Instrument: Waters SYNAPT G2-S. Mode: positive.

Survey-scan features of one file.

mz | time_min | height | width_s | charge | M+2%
226.9224 | 2.52 | 2.2e2 | 17 | - | -
408.7869 | 2.52 | 1.9e2 | 19 | - | -
285.8723 | 2.52 | 1.5e2 | 19 | - | -
134.9420 | 2.52 | 1.2e2 | 19 | - | -
312.8610 | 2.52 | 1.2e2 | 10 | - | -
293.8435 | 2.55 | 5.2e2 | 43 | - | -
235.8697 | 2.55 | 4.0e2 | 32 | - | -
263.8638 | 2.55 | 3.9e2 | 10 | - | -
132.9586 | 2.55 | 2.2e2 | 56 | - | -
414.2683 | 2.55 | 2.2e2 | 36 | - | -
253.8563 | 2.55 | 1.9e2 | 34 | - | -
248.8637 | 2.55 | 1.8e2 | 36 | - | -
277.8626 | 2.59 | 2.9e2 | 21 | - | -
282.8788 | 2.59 | 2.5e2 | 27 | - | -
170.9144 | 2.59 | 2.3e2 | 43 | - | -
430.2430 | 2.59 | 2.3e2 | 10 | - | -
254.8559 | 2.59 | 2.0e2 | 15 | - | -
299.9035 | 2.59 | 2.0e2 | 26 | - | -
295.8332 | 2.59 | 1.8e2 | 43 | - | -
311.8541 | 2.62 | 3.9e2 | 21 | - | -
253.8793 | 2.62 | 3.0e2 | 55 | - | -
217.9560 | 2.62 | 2.5e2 | 47 | - | -
208.9557 | 2.62 | 2.0e2 | 15 | - | -
152.9787 | 2.62 | 1.9e2 | 19 | - | -
254.8694 | 2.62 | 1.9e2 | 32 | - | -
308.8989 | 2.62 | 1.7e2 | 23 | - | -
380.2239 | 2.62 | 1.6e2 | 8 | - | -
336.8269 | 2.62 | 1.4e2 | 19 | - | -
236.9424 | 2.65 | 5.3e2 | 16 | - | -
237.9344 | 2.65 | 3.3e2 | 32 | - | -
309.2026 | 2.65 | 3.1e2 | 40 | - | -
286.8892 | 2.65 | 3.1e2 | 11 | - | -
271.2616 | 2.65 | 2.7e2 | 25 | - | -
159.0119 | 2.65 | 2.1e2 | 9 | - | -
281.0516 | 2.65 | 1.9e2 | 36 | - | -
278.9007 | 2.65 | 1.8e2 | 21 | - | -
337.8299 | 2.65 | 1.8e2 | 29 | - | -
120.9650 | 2.65 | 1.6e2 | 15 | - | -
191.1429 | 2.69 | 2.9e2 | 68 | - | -
254.8871 | 2.69 | 2.8e2 | 54 | - | -
